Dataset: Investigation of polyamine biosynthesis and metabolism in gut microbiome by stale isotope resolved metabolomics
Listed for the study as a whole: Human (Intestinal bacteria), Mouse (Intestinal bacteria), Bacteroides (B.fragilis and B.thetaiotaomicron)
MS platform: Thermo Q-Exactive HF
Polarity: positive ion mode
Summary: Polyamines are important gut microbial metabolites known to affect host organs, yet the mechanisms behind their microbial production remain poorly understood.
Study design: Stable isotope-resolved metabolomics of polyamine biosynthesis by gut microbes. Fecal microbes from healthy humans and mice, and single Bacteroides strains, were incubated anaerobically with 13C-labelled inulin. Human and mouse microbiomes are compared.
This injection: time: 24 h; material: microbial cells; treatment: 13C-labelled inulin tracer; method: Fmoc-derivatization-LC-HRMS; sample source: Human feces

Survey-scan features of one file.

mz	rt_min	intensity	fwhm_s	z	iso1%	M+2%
81.0704	8.79	2.1e6	2	-	-	-
195.1377	8.79	1.2e6	6	1	14	-
445.2115	8.79	1.1e6	6	-	-	-
89.0601	8.80	2.9e6	2	-	-	-
137.0595	8.80	6.3e5	85	-	-	-
124.0869	8.80	5.0e5	10	-	-	-
91.0394	8.80	1.7e6	4	-	-	-
87.0445	8.81	1.2e6	19	-	-	-
133.0315	8.81	2.1e6	6	1	7	-
394.1072	8.81	1.2e6	4	-	-	-
194.0479	8.81	7.4e5	5	1	7	-
81.0704	8.82	2.2e6	7	-	-	-
79.0548	8.82	1.9e6	15	-	-	-
136.0213	8.82	1.7e6	3	-	-	-
114.0915	8.83	2.9e6	6	-	-	-
101.0964	8.83	1.5e6	11	-	-	-
130.1541	8.84	2.0e6	8	-	-	-
271.0782	8.84	8.1e5	5	-	-	-
104.0497	8.85	2.2e6	3	-	-	-
149.0447	8.85	6.5e5	45	-	-	-
298.0810	8.85	5.2e5	41	-	-	-
108.0527	8.85	9.8e5	18	-	-	-
130.1544	8.86	2.1e6	10	-	-	-
79.0548	8.86	1.5e6	2	-	-	-
118.0863	8.87	2.6e6	2	-	-	-
104.0497	8.88	2.3e6	3	1	8	-
130.1208	8.88	5.8e5	2	-	-	-
80.0500	8.88	1.6e6	35	1	7	-
136.0214	8.89	1.7e6	8	-	-	-
135.0803	8.89	1.7e6	7	-	-	-
446.2530	8.89	8.7e5	5	-	-	-
130.1991	8.89	7.1e5	10	1	7	-
281.1379	8.89	2.2e6	6	1	17	-
461.2720	8.89	1.6e6	6	-	-	-
397.2002	8.89	8.0e5	6	-	-	-
95.0859	8.89	6.6e5	34	-	-	-
153.1272	8.90	3.1e6	139	-	-	-
295.1171	8.91	7.7e5	6	-	-	-
453.1666	8.91	2.7e6	7	1	29	-
438.1960	8.91	1.6e6	6	-	-	-
79.0548	8.92	1.7e6	4	-	-	-
851.3960	8.92	6.8e5	4	1	48	14
114.0915	8.93	2.7e6	1	-	-	-
81.0704	8.93	2.1e6	5	-	-	-
284.3307	8.93	1.9e6	10	1	25	-
102.1280	8.93	2.1e6	9	-	-	-
98.0603	8.93	1.2e6	7	-	-	-
131.1560	8.93	9.3e5	9	1	17	-
119.0896	8.93	8.6e5	8	-	-	-
131.1648	8.93	7.5e5	24	-	-	-
149.0636	8.93	7.3e5	2	-	-	-
130.1540	8.94	1.9e6	7	-	-	-
451.2219	8.94	1.7e6	6	1	31	-
137.1322	8.94	9.6e5	115	-	-	-
473.2039	8.94	9.1e5	5	-	-	-
130.1187	8.95	7.1e5	4	-	-	-
144.0652	8.95	5.5e5	7	-	-	-
357.1801	8.96	3.2e6	7	1	21	5
119.0856	8.96	2.4e6	2	-	-	-
296.1640	8.96	1.1e6	6	-	-	-
130.1209	8.96	5.8e5	3	-	-	-
385.2113	8.96	5.1e5	9	1	31	-
364.0937	8.97	1.3e6	7	1	21	-
378.1094	8.97	8.2e5	7	1	25	-
89.0601	8.98	3.0e6	8	-	-	-
105.0741	8.98	1.4e6	7	-	-	-
124.0869	8.98	5.0e5	14	-	-	-
135.1165	8.99	1.2e6	89	-	-	-
85.0653	8.99	9.5e5	25	-	-	-
83.0860	8.99	6.3e5	44	-	-	-
130.1988	9.00	7.6e5	5	-	-	-
114.0914	9.01	2.8e6	3	1	9	-
199.1801	9.02	5.5e5	120	-	-	-
130.1188	9.03	7.6e5	2	-	-	-
130.1543	9.03	1.9e6	9	-	-	-
182.0679	9.03	1.2e6	6	-	-	-
113.0962	9.03	6.4e5	26	-	-	-
271.2626	9.03	5.4e5	84	-	-	-
101.0964	9.04	1.3e6	3	-	-	-
114.0914	9.04	3.0e6	1	-	-	-
149.9772	9.05	6.9e5	131	-	-	-
129.1274	9.05	2.2e6	8	1	12	-
81.0704	9.05	2.2e6	5	1	10	-
88.1125	9.05	1.8e6	40	-	-	-
111.1170	9.05	1.4e6	8	1	12	-
249.0865	9.05	1.2e6	5	-	-	-
130.1988	9.05	7.9e5	4	-	-	-
183.0802	9.06	2.7e6	8	1	15	-
188.0703	9.06	2.3e6	6	-	-	-
205.0968	9.07	1.5e6	5	1	14	-
444.1910	9.07	8.7e5	5	1	30	-
114.0914	9.07	2.9e6	2	-	-	-
79.0548	9.08	1.7e6	4	-	-	-
193.1009	9.08	2.7e6	6	1	18	-
130.1640	9.08	2.1e6	35	-	-	-
121.0648	9.08	7.2e5	9	-	-	-
449.1463	9.09	1.7e6	5	1	27	-
130.1192	9.09	8.0e5	3	1	7	-
406.1252	9.09	1.0e6	5	1	24	-
384.1434	9.09	9.4e5	6	-	-	-
378.0939	9.09	6.6e5	8	-	-	-
130.1541	9.10	2.2e6	11	-	-	-
376.0574	9.11	1.6e6	7	-	-	-
91.0394	9.11	1.6e6	6	-	-	-
358.3671	9.12	2.5e6	7	1	21	3
116.0343	9.12	1.4e6	8	-	-	-
473.2039	9.12	7.2e5	6	-	-	-
130.1217	9.12	5.7e5	6	-	-	-
88.1125	9.13	1.9e6	12	-	-	-
383.1594	9.13	1.0e6	7	1	28	-
102.1280	9.13	1.9e6	2	-	-	-
130.1989	9.13	7.2e5	6	-	-	-
114.0915	9.14	2.9e6	6	-	-	-
357.1343	9.14	2.2e6	7	-	-	-
81.0704	9.14	2.2e6	4	-	-	-
377.1657	9.14	5.5e5	6	-	-	-
89.0601	9.15	3.0e6	7	-	-	-
451.2220	9.15	1.4e6	7	1	34	-
136.0213	9.15	1.9e6	10	1	10	-
88.0761	9.16	5.9e5	157	-	-	-
102.1280	9.17	1.9e6	2	-	-	-
97.1015	9.17	5.3e5	46	-	-	-
91.0394	9.17	1.4e6	1	-	-	-
130.1545	9.19	2.1e6	10	-	-	-
440.4090	9.19	1.4e6	6	1	29	-
412.0640	9.19	9.3e5	6	-	-	-
130.1188	9.19	7.4e5	5	-	-	-
241.0854	9.19	7.2e5	7	1	18	-
91.0394	9.20	1.6e6	4	-	-	-
101.0964	9.20	1.3e6	4	-	-	-
150.9880	9.20	7.1e5	6	1	18	13
407.1087	9.20	8.4e5	5	1	25	6
124.0868	9.20	5.5e5	2	-	-	-
168.0145	9.21	2.7e6	6	1	12	8
390.0820	9.21	2.5e6	6	1	28	10
123.1169	9.21	5.8e5	98	-	-	-
302.2684	9.22	2.3e6	11	-	-	-
79.0548	9.23	1.7e6	3	-	-	-
415.1857	9.23	1.0e6	20	-	-	-
102.1280	9.24	2.2e6	4	-	-	-
510.3571	9.24	9.9e5	7	-	-	-
101.0964	9.24	1.2e6	2	-	-	-
89.0601	9.25	2.7e6	3	-	-	-
136.0213	9.25	1.7e6	3	-	-	-
91.0394	9.26	1.4e6	5	-	-	-
102.1280	9.27	2.0e6	4	-	-	-
130.1181	9.27	6.6e5	3	-	-	-
114.0915	9.28	3.0e6	5	-	-	-
130.1639	9.28	2.0e6	10	-	-	-
139.1115	9.28	1.5e6	4	-	-	-
79.0548	9.28	1.5e6	5	-	-	-
163.0387	9.28	5.9e5	11	1	7	-
130.1197	9.29	8.0e5	3	1	6	-
227.2001	9.29	8.0e5	7	1	19	-
111.1170	9.29	1.6e6	2	-	-	-
102.0916	9.30	7.3e5	97	-	-	-
114.0915	9.31	3.0e6	2	-	-	-
81.0704	9.31	2.0e6	5	-	-	-
120.0808	9.31	1.1e6	1	-	-	-
131.1565	9.31	9.3e5	3	-	-	-
89.0601	9.31	2.8e6	7	-	-	-
101.0964	9.31	1.3e6	13	-	-	-
130.1989	9.32	8.1e5	3	-	-	-
111.1170	9.32	2.3e6	2	-	-	-
130.1181	9.33	7.6e5	2	1	11	-
114.0915	9.33	2.9e6	1	-	-	-
130.1543	9.33	2.8e6	8	-	-	-
85.0653	9.33	8.4e5	5	-	-	-
224.1276	9.33	5.6e5	77	-	-	-
111.1170	9.34	3.0e6	4	1	9	-
270.3150	9.34	2.2e6	10	-	-	-
199.1690	9.34	2.1e6	7	1	14	-
102.1280	9.34	2.0e6	3	-	-	-
132.1016	9.35	2.2e6	1	-	-	-
80.0500	9.35	1.5e6	20	-	-	-
131.1560	9.35	1.2e6	4	-	-	-
433.2116	9.36	6.1e5	4	1	35	-
87.0809	9.36	7.0e5	64	-	-	-
102.1280	9.37	2.1e6	8	-	-	-
95.0859	9.37	6.7e5	17	-	-	-
130.1205	9.37	6.3e5	2	-	-	-
86.0969	9.37	2.0e6	2	-	-	-
271.3184	9.37	5.5e5	9	-	-	-
89.0601	9.38	2.4e6	2	-	-	-
405.1802	9.38	1.7e6	7	-	-	-
130.1989	9.38	8.1e5	5	-	-	-
210.0757	9.39	2.1e6	7	-	-	-
121.0842	9.39	1.7e6	5	-	-	-
344.1639	9.39	1.1e6	6	-	-	-
426.1094	9.39	9.4e5	6	-	-	-
359.1644	9.40	1.5e6	6	1	16	-
453.2378	9.40	8.9e5	5	-	-	-
164.0703	9.40	7.3e5	5	-	-	-
114.0915	9.40	2.9e6	8	-	-	-
116.0527	9.41	1.8e6	110	-	-	-
376.1907	9.41	5.8e5	6	-	-	-
89.0601	9.43	2.6e6	4	-	-	-
81.0704	9.43	2.1e6	6	-	-	-
129.1274	9.44	7.1e5	66	-	-	-
133.1051	9.44	2.8e6	7	-	-	-
399.2271	9.44	2.3e6	10	-	-	-
372.1993	9.44	1.6e6	7	1	15	-
356.1757	9.44	8.9e5	8	-	-	-
311.1830	9.44	6.8e5	7	-	-	-
124.0869	9.44	5.8e5	17	-	-	-
310.1796	9.46	2.4e6	8	-	-	-
400.2306	9.46	6.2e5	10	-	-	-
392.1250	9.47	2.9e6	7	1	18	-
178.0774	9.47	2.2e6	8	-	-	-
112.0758	9.47	7.4e5	8	-	-	-
91.0394	9.48	1.4e6	24	-	-	-
729.3132	9.48	1.0e6	7	1	51	14
85.0653	9.48	8.4e5	9	-	-	-
130.1543	9.49	2.2e6	12	-	-	-
385.2113	9.49	7.5e5	11	-	-	-
88.1125	9.50	2.0e6	20	-	-	-
139.1116	9.50	1.5e6	16	-	-	-
130.1201	9.50	7.4e5	2	-	-	-
101.0964	9.51	1.4e6	10	-	-	-
114.0915	9.51	2.8e6	4	-	-	-
188.1067	9.51	8.3e5	7	-	-	-
115.0390	9.52	1.0e6	11	1	11	-
100.0841	9.52	5.2e5	46	-	-	-
174.1275	9.52	1.3e6	7	1	16	-
130.1186	9.52	8.2e5	2	-	-	-
79.0548	9.53	1.6e6	4	-	-	-
209.1533	9.53	1.1e6	6	-	-	-
130.1999	9.53	6.8e5	2	-	-	-
149.0594	9.53	5.8e5	7	-	-	-
124.0869	9.54	6.0e5	3	-	-	-
89.0601	9.56	2.8e6	9	-	-	-
130.1984	9.56	8.7e5	2	-	-	-
80.0500	9.57	1.5e6	7	1	10	-
102.1280	9.57	2.1e6	9	-	-	-
130.1195	9.57	7.5e5	4	-	-	-
136.0213	9.59	1.7e6	4	-	-	-
79.0548	9.59	1.4e6	5	-	-	-
113.0963	9.60	5.1e5	49	-	-	-
124.0869	9.61	5.9e5	3	-	-	-
114.0915	9.61	2.8e6	6	-	-	-
130.1206	9.62	7.0e5	2	-	-	-
130.1990	9.63	7.8e5	4	-	-	-
124.0869	9.64	5.9e5	2	-	-	-
415.1856	9.64	5.1e5	22	-	-	-
80.0500	9.64	1.5e6	12	-	-	-
139.1116	9.67	1.4e6	16	-	-	-
130.1186	9.67	8.5e5	3	-	-	-
87.0445	9.67	5.9e5	50	-	-	-
89.0601	9.67	2.5e6	4	-	-	-
130.1543	9.67	2.4e6	14	-	-	-
131.1560	9.67	1.2e6	5	-	-	-
101.0964	9.68	1.3e6	4	-	-	-
130.1204	9.68	7.0e5	2	-	-	-
114.0915	9.69	3.0e6	3	-	-	-
99.5125	9.69	5.8e5	15	-	-	-
79.0548	9.70	1.4e6	4	-	-	-
115.0390	9.70	7.9e5	87	1	7	-
130.1988	9.71	8.7e5	6	1	10	-
101.0963	9.71	1.1e6	1	-	-	-
114.0915	9.72	2.7e6	3	-	-	-
81.0704	9.72	1.8e6	8	-	-	-
136.0213	9.72	1.6e6	3	-	-	-
124.0869	9.72	5.9e5	5	-	-	-
89.0601	9.73	2.4e6	2	-	-	-
88.1125	9.73	2.2e6	3	-	-	-
102.1280	9.73	2.1e6	2	-	-	-
302.2684	9.74	8.5e5	7	-	-	-
136.0213	9.75	1.7e6	2	-	-	-
79.0548	9.75	1.4e6	8	1	10	-
114.0915	9.76	2.9e6	4	-	-	-
88.1125	9.76	2.1e6	2	-	-	-
136.0213	9.77	1.6e6	3	-	-	-
89.0601	9.79	2.3e6	2	-	-	-
81.0704	9.79	1.8e6	2	-	-	-
102.1280	9.80	2.3e6	6	-	-	-
422.0542	9.80	6.7e5	5	-	-	-
199.9866	9.80	6.1e5	7	1	9	19
95.0859	9.80	5.3e5	74	1	9	-
88.1125	9.81	2.1e6	3	-	-	-
101.0964	9.83	1.2e6	4	-	-	-
171.1377	9.83	1.2e6	7	1	11	-
136.0214	9.84	1.6e6	3	-	-	-
124.0869	9.84	6.2e5	11	-	-	-
149.0594	9.84	6.1e5	7	-	-	-
114.0915	9.84	2.8e6	5	-	-	-
81.0704	9.84	1.7e6	3	-	-	-
80.0500	9.84	1.4e6	1	-	-	-
200.2006	9.85	5.5e5	11	-	-	-
507.2274	9.88	7.1e5	7	-	-	-
101.0964	9.88	1.3e6	4	-	-	-
130.1188	9.88	8.7e5	5	-	-	-
114.0915	9.89	2.7e6	1	-	-	-
102.1280	9.89	2.3e6	4	-	-	-
272.1276	9.90	2.7e6	5	1	16	-
104.0497	9.91	1.6e6	2	-	-	-
79.0548	9.91	1.3e6	5	-	-	-
89.0601	9.91	2.6e6	7	-	-	-
130.1994	9.91	8.9e5	2	-	-	-
130.1219	9.91	5.1e5	2	-	-	-
81.0704	9.92	1.8e6	5	-	-	-
101.0964	9.92	1.3e6	6	1	11	-
428.4456	9.92	1.2e6	10	-	-	-
130.1978	9.93	7.6e5	3	-	-	-
114.0915	9.93	2.7e6	4	-	-	-
89.0601	9.93	2.6e6	3	-	-	-
91.0394	9.96	1.4e6	17	-	-	-
81.0704	9.96	1.7e6	1	1	10	-
131.1560	9.96	1.2e6	12	-	-	-
468.4406	9.97	8.1e5	6	1	36	-
540.4252	9.97	5.3e5	6	-	-	-
88.1125	9.97	2.2e6	6	-	-	-
80.0500	9.99	1.6e6	10	-	-	-
114.0915	10.00	2.7e6	5	-	-	-
89.0602	10.01	2.5e6	3	-	-	-
101.0964	10.01	1.1e6	2	-	-	-
130.1540	10.02	2.2e6	3	-	-	-
130.1205	10.02	7.7e5	2	-	-	-
80.0500	10.03	1.5e6	5	-	-	-
102.1280	10.05	2.3e6	9	-	-	-
136.0214	10.05	1.6e6	5	-	-	-
130.1187	10.05	9.1e5	2	-	-	-
124.0869	10.05	6.1e5	8	-	-	-
130.1998	10.07	7.7e5	2	-	-	-
88.1125	10.08	2.1e6	5	-	-	-
139.1116	10.08	1.3e6	79	-	-	-
114.0915	10.09	2.7e6	3	-	-	-
89.0602	10.09	2.3e6	5	-	-	-
81.0704	10.09	1.7e6	3	-	-	-
101.0964	10.09	1.2e6	11	-	-	-
99.5125	10.10	7.1e5	20	-	-	-
131.1560	10.11	1.2e6	5	-	-	-
124.0869	10.11	5.8e5	3	-	-	-
89.0601	10.12	2.4e6	20	-	-	-
81.0704	10.12	1.6e6	2	-	-	-
130.1542	10.13	3.0e6	7	-	-	-
114.0915	10.13	2.9e6	3	-	-	-
88.1125	10.15	2.2e6	3	-	-	-
130.1989	10.15	9.0e5	4	-	-	-
80.0500	10.17	1.5e6	5	-	-	-
130.1186	10.17	8.9e5	3	-	-	-
99.5125	10.18	6.0e5	5	-	-	-
88.1125	10.19	2.5e6	5	-	-	-
131.1560	10.21	1.4e6	8	-	-	-
81.0704	10.23	1.6e6	2	-	-	-
80.0500	10.24	1.6e6	13	-	-	-
79.0548	10.26	1.2e6	8	-	-	-
102.1280	10.27	2.5e6	14	-	-	-
81.0704	10.27	1.5e6	4	-	-	-
114.0915	10.29	2.7e6	8	-	-	-
88.1125	10.29	2.4e6	3	-	-	-
279.2314	10.29	7.3e5	7	1	23	-
130.1207	10.29	6.9e5	2	-	-	-
130.1989	10.31	9.5e5	4	-	-	-
116.0707	10.32	1.1e6	8	1	6	-
323.2111	10.33	1.1e6	6	1	23	-
130.1189	10.33	9.8e5	2	-	-	-
136.0213	10.34	1.6e6	15	-	-	-
131.1560	10.34	1.3e6	3	-	-	-
79.0548	10.34	1.2e6	9	-	-	-
114.0915	10.35	2.5e6	3	-	-	-
130.1206	10.35	7.2e5	2	-	-	-
81.0704	10.36	1.4e6	7	-	-	-
130.1988	10.36	9.7e5	3	-	-	-
130.1544	10.36	3.1e6	12	-	-	-
91.0394	10.36	1.2e6	6	-	-	-
102.1280	10.37	2.4e6	5	-	-	-
101.0964	10.37	1.1e6	14	-	-	-
88.1125	10.38	2.4e6	4	-	-	-
130.1188	10.38	9.6e5	2	-	-	-
131.1560	10.39	1.3e6	15	-	-	-
102.1280	10.40	2.4e6	3	-	-	-
136.0214	10.40	1.5e6	6	-	-	-
88.1125	10.41	2.4e6	2	-	-	-
130.1993	10.41	9.2e5	2	-	-	-
204.1381	10.41	1.3e6	7	-	-	-
249.1844	10.41	6.2e5	8	-	-	-
81.0704	10.43	1.4e6	1	-	-	-
130.1684	10.44	6.4e5	5	-	-	-
87.0809	10.44	5.4e5	19	-	-	-
130.1985	10.44	9.1e5	1	-	-	-
102.1281	10.45	2.4e6	2	-	-	-
89.0602	10.45	2.2e6	6	-	-	-
91.0394	10.45	1.2e6	3	-	-	-
79.0548	10.46	1.1e6	39	-	-	-
594.2592	10.47	2.3e6	6	1	41	12
599.2145	10.47	1.4e6	7	1	41	-
355.1646	10.47	9.6e5	5	1	23	-
136.0214	10.48	1.5e6	3	-	-	-
235.1689	10.48	7.4e5	7	-	-	-
88.1126	10.49	2.4e6	3	-	-	-
91.0394	10.50	1.1e6	2	-	-	-
80.0500	10.51	1.5e6	2	-	-	-
99.5125	10.52	6.9e5	15	-	-	-
102.1280	10.53	2.6e6	5	-	-	-
114.0915	10.53	2.6e6	15	-	-	-
88.1125	10.54	2.3e6	2	-	-	-
359.2938	10.54	1.4e6	6	1	24	-
136.0214	10.55	1.5e6	66	-	-	-
258.2424	10.55	5.2e5	12	1	20	-
102.1280	10.56	2.6e6	2	-	-	-
